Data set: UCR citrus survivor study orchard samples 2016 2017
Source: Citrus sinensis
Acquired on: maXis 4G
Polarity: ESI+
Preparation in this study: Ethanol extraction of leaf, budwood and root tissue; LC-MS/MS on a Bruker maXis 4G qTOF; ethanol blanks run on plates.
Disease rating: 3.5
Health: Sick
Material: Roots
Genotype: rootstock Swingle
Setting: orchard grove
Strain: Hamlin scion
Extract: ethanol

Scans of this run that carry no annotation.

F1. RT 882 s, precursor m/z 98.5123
vs, above 60% of base peak: 96.010
s, 25-60%: 97.010	87.004
w, below 5%: 90.008	87.997	87.038	86.909	86.005	77.998

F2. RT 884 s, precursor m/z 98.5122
vs, above 60% of base peak: 96.009	87.004
m, 5-25%: 88.011
w, below 5%: 86.007	77.999

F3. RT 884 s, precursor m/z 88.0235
vs, above 60% of base peak: 86.007
m, 5-25%: 76.932

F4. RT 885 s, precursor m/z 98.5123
vs, above 60% of base peak: 96.010	87.004
m, 5-25%: 97.012	95.011	90.949	78.000
w, below 5%: 89.007	88.020	86.023	86.009

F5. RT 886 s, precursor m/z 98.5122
vs, above 60% of base peak: 96.009	87.004
m, 5-25%: 97.008	77.998
w, below 5%: 95.006	90.950	88.026	87.120	86.007	82.997

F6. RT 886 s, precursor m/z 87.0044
vs, above 60% of base peak: 75.788

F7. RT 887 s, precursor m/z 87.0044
vs, above 60% of base peak: 87.005	86.004
s, 25-60%: 86.091
m, 5-25%: 86.505

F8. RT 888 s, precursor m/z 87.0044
vs, above 60% of base peak: 87.004
m, 5-25%: 74.938

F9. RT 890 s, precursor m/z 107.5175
vs, above 60% of base peak: 95.012	86.005
s, 25-60%: 96.009	87.004
m, 5-25%: 104.019	79.053

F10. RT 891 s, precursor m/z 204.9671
vs, above 60% of base peak: 192.040
s, 25-60%: 160.014	128.952
m, 5-25%: 204.966	180.977	172.029	169.025	139.864	128.061	114.972

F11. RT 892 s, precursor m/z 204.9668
vs, above 60% of base peak: 192.038
s, 25-60%: 185.063	172.027	160.015
m, 5-25%: 181.035	169.022	163.988	131.973	114.974	113.963

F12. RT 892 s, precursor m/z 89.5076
vs, above 60% of base peak: 87.004
m, 5-25%: 78.000
w, below 5%: 86.007

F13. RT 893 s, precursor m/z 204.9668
vs, above 60% of base peak: 192.038	185.058
s, 25-60%: 189.053	181.029	172.025	162.150	160.018	149.003	128.951
m, 5-25%: 194.980

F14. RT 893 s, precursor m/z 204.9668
vs, above 60% of base peak: 192.037
s, 25-60%: 185.058	172.028
m, 5-25%: 204.969	181.955	175.040	160.018	138.890	131.976	129.075

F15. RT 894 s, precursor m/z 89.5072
vs, above 60% of base peak: 87.005
m, 5-25%: 77.999
w, below 5%: 86.008

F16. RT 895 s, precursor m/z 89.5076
vs, above 60% of base peak: 87.005
m, 5-25%: 78.000
w, below 5%: 86.007

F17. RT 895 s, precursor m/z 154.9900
vs, above 60% of base peak: 131.974	113.963
s, 25-60%: 148.979	130.965
m, 5-25%: 151.961	132.978	118.944	115.965	90.948	84.960

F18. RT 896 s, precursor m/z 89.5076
vs, above 60% of base peak: 87.005
m, 5-25%: 77.999
w, below 5%: 86.006

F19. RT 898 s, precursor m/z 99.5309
vs, above 60% of base peak: 87.005
s, 25-60%: 96.010
m, 5-25%: 90.948	78.000
w, below 5%: 97.010	95.010	87.058	82.996

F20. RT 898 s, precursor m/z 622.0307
vs, above 60% of base peak: 622.033
m, 5-25%: 560.332	556.197	548.712	530.209	290.922	287.949	274.936	265.941	263.945

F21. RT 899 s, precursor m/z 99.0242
vs, above 60% of base peak: 87.005
s, 25-60%: 96.009
m, 5-25%: 97.012	90.948
w, below 5%: 95.011	89.002	88.005	86.008	83.958	77.999
